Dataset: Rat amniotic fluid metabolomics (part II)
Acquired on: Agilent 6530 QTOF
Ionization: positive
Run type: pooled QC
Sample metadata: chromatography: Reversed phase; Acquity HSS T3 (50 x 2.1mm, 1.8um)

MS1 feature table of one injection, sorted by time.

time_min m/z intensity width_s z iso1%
10.11 525.290 1.7e4 4 1 27
10.16 205.084 1.1e4 5 1 11
10.19 486.493 5.9e3 6 2 80
10.19 217.049 4.9e3 4 - -
10.20 486.743 6.9e3 6 2 29
10.20 563.330 6.6e3 4 2 69
10.21 291.112 6.5e3 6 1 17
10.21 131.106 3.9e3 5 - -
10.22 143.997 4.5e3 9 - -
10.23 207.159 9.2e3 5 1 17
10.24 463.728 9.2e3 8 2 53
10.24 314.811 4.5e3 7 3 70
10.25 474.720 7.4e3 9 2 57
10.25 678.082 4.6e3 5 2 56
10.29 482.728 5.7e3 5 2 48
10.30 327.477 1.5e4 5 3 62
10.30 490.713 4.1e3 5 2 50
10.36 521.259 4.9e3 3 - -
10.37 131.106 4.6e3 5 - -
10.37 207.159 8.3e3 5 1 16
10.37 291.112 5.7e3 5 - -
10.37 123.057 4.2e3 5 - -
10.42 555.804 6.8e3 4 2 67
10.42 130.065 5.2e3 6 - -
10.42 190.087 2.1e4 5 1 13
10.47 606.827 1.1e4 5 2 42
10.48 606.576 8.3e3 5 2 100
10.50 629.569 5.0e3 6 2 45
10.50 503.856 4.1e3 6 - -
10.51 629.318 4.1e3 6 2 100
10.52 607.565 5.4e3 7 2 89
10.52 607.812 7.0e3 5 2 44
10.52 486.450 4.6e3 6 - -
10.56 142.968 4.5e3 9 - -
10.62 467.253 1.2e4 4 2 48
10.64 404.556 1.2e4 5 3 73
10.64 606.329 6.3e3 5 2 70
10.66 149.059 4.9e3 5 1 20
10.67 285.096 1.2e4 5 1 14
10.69 569.315 1.0e4 4 1 25
10.69 296.152 4.1e3 4 2 20
10.70 247.095 5.4e3 5 1 12
10.71 530.875 9.7e3 4 3 79
10.71 787.826 7.1e3 5 2 89
10.72 776.836 2.0e4 5 2 73
10.75 310.202 1.1e4 5 1 18
10.76 134.547 4.9e3 5 - -
10.77 211.095 1.7e4 5 - -
10.77 171.102 5.3e3 5 1 17
10.79 312.218 6.4e3 5 1 21
10.82 614.975 5.6e3 5 3 114
10.82 546.027 4.0e3 5 2 47
10.82 453.708 3.1e4 5 2 45
10.82 906.405 1.4e4 5 1 49
10.82 472.681 1.1e4 5 2 49
10.82 315.456 9.6e3 5 3 48
10.88 310.203 7.2e3 6 - -
10.88 432.900 4.0e3 5 3 93
10.94 184.992 4.6e3 53 - -
10.97 634.352 6.0e3 5 2 62
11.04 264.680 5.1e3 5 2 37
11.07 601.266 5.9e3 6 - -
11.07 296.123 5.2e3 6 - -
11.09 227.126 6.9e3 8 1 13
11.09 143.997 4.9e3 66 - -
11.12 602.336 3.9e3 3 2 57
11.13 637.311 1.5e4 5 2 59
11.13 637.062 1.1e4 4 2 109
11.14 721.397 9.0e3 5 2 81
11.14 493.916 6.4e3 5 3 78
11.15 163.039 1.3e4 5 1 13
11.16 142.967 5.3e3 174 - -
11.20 184.991 4.8e3 24 - -
11.22 613.341 5.4e3 4 - -
11.22 318.166 4.7e3 4 2 33
11.23 817.739 1.3e4 5 3 135
11.23 623.291 7.6e3 5 2 44
11.23 623.041 5.8e3 5 2 101
11.23 498.634 4.9e3 4 - -
11.23 499.034 4.0e3 5 - -
11.24 498.834 5.4e3 5 - -
11.26 468.906 1.3e4 5 3 77
11.26 694.873 5.6e3 5 2 66
11.26 705.863 4.5e3 5 2 81
11.27 351.933 1.2e4 5 2 40
11.27 352.182 9.7e3 5 - -
11.27 408.238 8.2e3 6 3 64
11.33 229.141 5.4e3 5 - -
11.33 708.358 5.2e3 7 3 142
11.33 425.418 4.3e3 5 1 14
11.34 531.770 2.3e4 7 2 40
11.34 425.618 4.6e3 6 - -
11.35 531.520 2.0e4 7 2 81
11.40 521.768 1.8e4 5 2 72
11.40 310.203 5.3e3 5 1 30
11.41 522.017 2.1e4 5 - -
11.41 695.355 9.6e3 5 3 115
11.41 522.518 5.6e3 5 - -
11.47 384.175 4.3e3 5 - -
11.52 547.029 7.9e3 5 2 37
11.52 546.778 5.9e3 6 2 96
11.54 310.202 2.2e4 5 1 21
11.57 167.013 2.0e4 211 - -
11.57 333.145 9.5e3 5 1 17
11.62 143.998 4.2e3 4 - -
11.64 805.406 4.5e3 6 1 47
11.67 212.070 4.0e3 6 - -
11.68 213.067 6.1e3 5 1 18
11.69 340.178 4.2e3 4 2 33
11.76 577.501 8.5e3 6 - -
11.77 577.101 1.5e4 6 - -
11.77 577.301 1.4e4 6 - -
11.77 721.126 1.4e4 6 2 53
11.77 721.376 1.2e4 6 - -
11.77 576.901 9.9e3 6 1 23
11.77 720.877 8.0e3 6 1 51
11.77 577.702 5.3e3 6 - -
11.82 449.762 4.1e3 5 2 53
11.85 310.202 1.9e4 5 1 20
11.86 366.503 4.6e3 5 3 40
11.87 398.153 1.0e4 5 1 30
11.87 370.495 9.6e3 5 3 58
11.87 550.260 4.4e3 5 2 62
11.87 554.736 6.3e3 5 2 95
11.87 360.509 6.3e3 5 3 62
11.87 377.821 6.3e3 5 3 49
11.87 370.160 6.2e3 6 - -
11.93 143.996 4.7e3 38 - -
11.99 655.969 5.3e3 5 3 98
12.00 492.480 8.6e3 5 - -
12.00 492.229 8.0e3 5 2 66
12.00 964.476 6.3e3 5 2 103
12.01 184.991 5.0e3 44 - -
12.02 333.146 1.5e4 5 1 21
12.06 698.785 8.4e3 6 2 74
12.06 717.760 4.4e3 5 2 84
12.08 354.128 2.3e4 5 1 30
12.09 619.751 9.4e3 5 2 67
12.10 638.723 5.5e3 5 2 65
12.11 288.055 1.3e4 5 1 18
12.12 167.028 3.0e4 3 - -
12.12 114.503 2.1e4 5 - -
12.12 123.508 1.9e4 5 - -
12.12 191.071 1.1e4 5 1 12
12.12 247.030 9.4e3 5 1 14
12.12 439.136 8.9e3 5 1 24
12.12 293.035 5.8e3 4 - -
12.12 253.047 4.3e3 6 1 19
12.12 144.020 1.7e4 5 - -
12.12 135.017 1.2e4 5 - -
12.12 728.358 6.0e3 6 3 129
12.12 93.990 5.5e3 5 - -
12.12 253.044 5.1e3 6 1 16
12.15 686.549 7.1e3 7 1 39
12.16 572.625 8.2e3 5 - -
12.16 858.189 4.3e3 6 2 79
12.17 686.949 1.5e4 6 - -
12.17 686.750 1.4e4 6 - -
12.17 687.149 9.9e3 6 - -
12.17 572.458 8.0e3 5 3 79
12.17 687.350 6.4e3 6 - -
12.17 858.437 4.6e3 6 - -
12.17 460.783 4.3e3 5 2 47
12.17 301.119 6.2e3 6 1 19
12.20 485.280 2.7e4 4 2 52
12.21 823.213 4.1e3 6 - -
12.26 765.706 1.2e4 5 3 120
12.26 584.268 4.0e3 5 2 43
12.29 585.272 1.6e4 7 - -
12.29 632.523 4.3e3 6 - -
12.32 586.274 6.2e3 7 1 23
12.37 362.118 1.4e4 5 1 23
12.48 774.389 4.1e3 6 - -
12.50 763.969 4.1e3 5 - -
12.54 194.118 4.0e3 133 - -
12.58 456.995 5.5e3 6 - -
12.59 447.508 1.9e4 7 - -
12.59 442.755 1.1e4 7 2 66
12.59 456.744 5.7e3 6 2 49
12.59 448.009 5.0e3 6 - -
12.60 447.257 1.8e4 7 2 58
12.60 443.005 1.2e4 7 - -
12.62 487.025 7.5e3 7 2 31
12.63 486.774 6.8e3 6 2 74
12.63 648.696 5.2e3 7 3 123
12.65 551.617 1.0e4 5 3 94
12.68 299.111 6.4e3 4 1 14
12.70 506.040 8.3e3 5 - -
12.70 505.790 7.9e3 5 2 58
12.73 501.708 9.3e3 5 2 58
12.74 482.735 1.6e4 5 2 52
12.74 681.849 6.8e3 5 2 121
12.74 964.461 6.6e3 5 1 55
12.75 682.099 9.0e3 5 2 51
12.75 399.228 7.0e3 5 1 29
12.77 543.284 1.9e4 5 - -
12.77 543.787 6.3e3 6 - -
12.78 552.259 2.0e4 5 2 38
12.78 552.008 1.6e4 5 2 93
12.78 543.035 1.5e4 6 2 89
